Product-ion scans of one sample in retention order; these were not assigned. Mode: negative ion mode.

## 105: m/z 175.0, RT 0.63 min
```text
* 174.8 ; intensité 100
```

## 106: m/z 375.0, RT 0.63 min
```text
* 217.0 ; intensité 100
* 175.0 ; intensité 18
* 173.0 ; intensité 14
* 172.8 ; intensité 11
* 236.9 ; intensité 10
* 238.9 ; intensité 9
* 258.8 ; intensité 6
* 218.0 ; intensité 4
* 174.8 ; intensité 4
```

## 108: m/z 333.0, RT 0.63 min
```text
* 175.0 ; intensité 100
* 217.0 ; intensité 45
* 126.9 ; intensité 27
* 291.0 ; intensité 18
* 273.0 ; intensité 16
* 333.0 ; intensité 15
* 172.8 ; intensité 14
* 173.0 ; intensité 12
* 133.0 ; intensité 11
* 131.0 ; intensité 10
```

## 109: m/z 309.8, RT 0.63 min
```text
* 126.9 ; intensité 100
* 170.8 ; intensité 46
* 218.8 ; intensité 20
```

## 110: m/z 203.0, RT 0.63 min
```text
* 175.0 ; intensité 100
* 157.0 ; intensité 31
* 161.0 ; intensité 31
* 133.0 ; intensité 30
* 115.0 ; intensité 24
```

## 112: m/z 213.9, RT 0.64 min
```text
* 170.8 ; intensité 100
```

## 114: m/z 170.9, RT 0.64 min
```text
* 170.8 ; intensité 100
* 170.8 ; intensité 47
```

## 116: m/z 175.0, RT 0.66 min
```text
* 115.0 ; intensité 100
* 133.0 ; intensité 89
```

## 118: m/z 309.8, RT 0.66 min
```text
* 126.9 ; intensité 100
```

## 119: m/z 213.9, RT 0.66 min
```text
* 170.8 ; intensité 100
```

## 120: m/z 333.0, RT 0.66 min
```text
* 175.0 ; intensité 100
* 217.0 ; intensité 94
* 126.9 ; intensité 55
* 252.8 ; intensité 30
* 136.9 ; intensité 25
* 273.0 ; intensité 23
* 216.8 ; intensité 22
* 291.0 ; intensité 22
* 315.0 ; intensité 18
* 133.0 ; intensité 18
```

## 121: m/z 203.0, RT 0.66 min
```text
* 175.0 ; intensité 100
* 159.0 ; intensité 50
* 133.0 ; intensité 44
* 161.0 ; intensité 33
```

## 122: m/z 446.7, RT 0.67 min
```text
* 126.9 ; intensité 100
* 174.8 ; intensité 93
* 228.8 ; intensité 73
* 204.9 ; intensité 39
```

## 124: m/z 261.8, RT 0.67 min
```text
* 126.9 ; intensité 100
```

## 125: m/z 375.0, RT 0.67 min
```text
* 217.0 ; intensité 100
* 175.0 ; intensité 12
* 173.0 ; intensité 7
* 126.9 ; intensité 7
* 330.9 ; intensité 6
* 172.8 ; intensité 5
* 218.0 ; intensité 5
```

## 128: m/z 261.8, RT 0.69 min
```text
* 126.9 ; intensité 100
```

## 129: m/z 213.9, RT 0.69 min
```text
* 170.8 ; intensité 100
* 182.0 ; intensité 4
```

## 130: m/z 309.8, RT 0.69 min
```text
* 126.9 ; intensité 100
```

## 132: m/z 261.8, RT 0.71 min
```text
* 126.9 ; intensité 100
```

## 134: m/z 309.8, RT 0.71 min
```text
* 126.9 ; intensité 100
* 217.0 ; intensité 8
* 266.8 ; intensité 8
```

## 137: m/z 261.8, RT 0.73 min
```text
* 126.9 ; intensité 100
```

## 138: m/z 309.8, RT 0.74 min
```text
* 126.9 ; intensité 100
```

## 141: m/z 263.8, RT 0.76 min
```text
* 126.9 ; intensité 100
```

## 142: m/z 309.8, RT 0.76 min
```text
* 126.9 ; intensité 100
```

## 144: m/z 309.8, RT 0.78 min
```text
* 126.9 ; intensité 100
```

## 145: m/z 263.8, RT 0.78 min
```text
* 126.9 ; intensité 100
```

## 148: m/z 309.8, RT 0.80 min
```text
* 126.9 ; intensité 100
* 142.9 ; intensité 6
* 150.9 ; intensité 5
```

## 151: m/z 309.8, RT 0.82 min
```text
* 126.9 ; intensité 100
* 266.8 ; intensité 7
```

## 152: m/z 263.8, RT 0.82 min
```text
* 126.9 ; intensité 100
```

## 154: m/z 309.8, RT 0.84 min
```text
* 126.9 ; intensité 100
* 230.9 ; intensité 9
* 222.9 ; intensité 7
* 266.8 ; intensité 6
```

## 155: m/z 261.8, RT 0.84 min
```text
* 126.9 ; intensité 100
* 206.9 ; intensité 7
```

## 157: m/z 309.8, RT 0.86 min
```text
* 126.9 ; intensité 100
* 266.8 ; intensité 11
```

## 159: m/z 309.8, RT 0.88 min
```text
* 126.9 ; intensité 100
* 260.9 ; intensité 5
```

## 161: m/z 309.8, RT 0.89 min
```text
* 126.9 ; intensité 100
* 230.8 ; intensité 9
```

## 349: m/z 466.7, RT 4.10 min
```text
* 126.9 ; intensité 100
```

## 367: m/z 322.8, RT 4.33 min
```text
* 126.9 ; intensité 100
```

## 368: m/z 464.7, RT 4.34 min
```text
* 126.9 ; intensité 100
```

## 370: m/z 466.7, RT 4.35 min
```text
* 126.9 ; intensité 100
```

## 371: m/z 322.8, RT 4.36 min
```text
* 126.9 ; intensité 100
```

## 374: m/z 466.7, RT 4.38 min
```text
* 126.9 ; intensité 100
```

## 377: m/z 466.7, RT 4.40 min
```text
* 126.9 ; intensité 100
```

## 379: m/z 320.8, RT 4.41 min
```text
* 126.9 ; intensité 100
```

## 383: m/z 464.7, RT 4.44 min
```text
* 126.9 ; intensité 100
```

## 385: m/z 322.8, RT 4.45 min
```text
* 126.9 ; intensité 100
```

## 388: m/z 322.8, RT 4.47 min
```text
* 126.9 ; intensité 100
```

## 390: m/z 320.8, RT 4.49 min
```text
* 126.9 ; intensité 100
```

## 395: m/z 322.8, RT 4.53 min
```text
* 126.9 ; intensité 100
```

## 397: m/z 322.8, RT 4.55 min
```text
* 165.1 ; intensité 100
* 182.8 ; intensité 77
```

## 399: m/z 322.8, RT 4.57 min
```text
* 126.9 ; intensité 100
```

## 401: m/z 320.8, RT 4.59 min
```text
* 126.9 ; intensité 100
```

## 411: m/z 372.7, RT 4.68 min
```text
* 160.8 ; intensité 100
```

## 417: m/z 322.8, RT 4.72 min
```text
* 126.9 ; intensité 100
* 261.1 ; intensité 56
* 226.8 ; intensité 49
```

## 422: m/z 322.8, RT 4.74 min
```text
* 126.9 ; intensité 100
```

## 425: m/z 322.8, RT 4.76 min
```text
* 182.8 ; intensité 100
* 126.9 ; intensité 79
```

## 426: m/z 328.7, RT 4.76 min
```text
* 182.9 ; intensité 100
```

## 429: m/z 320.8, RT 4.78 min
```text
* 126.9 ; intensité 100
```

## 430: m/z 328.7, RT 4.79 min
```text
* 160.8 ; intensité 100
```

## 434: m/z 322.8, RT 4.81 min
```text
* 126.9 ; intensité 100
```

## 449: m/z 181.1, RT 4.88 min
```text
* 180.8 ; intensité 100
* 180.8 ; intensité 63
```

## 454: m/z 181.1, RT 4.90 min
```text
* 180.8 ; intensité 100
```

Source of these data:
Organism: Asparagopsis taxiformis
Instrument: Bruker timsTOF
Study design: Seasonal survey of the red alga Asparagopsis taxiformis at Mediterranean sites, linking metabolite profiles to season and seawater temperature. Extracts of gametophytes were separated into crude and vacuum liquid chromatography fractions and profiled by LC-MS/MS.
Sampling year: 2022
Time: Winter
Material: gametophyte thalli
This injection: sample source: sample
Study: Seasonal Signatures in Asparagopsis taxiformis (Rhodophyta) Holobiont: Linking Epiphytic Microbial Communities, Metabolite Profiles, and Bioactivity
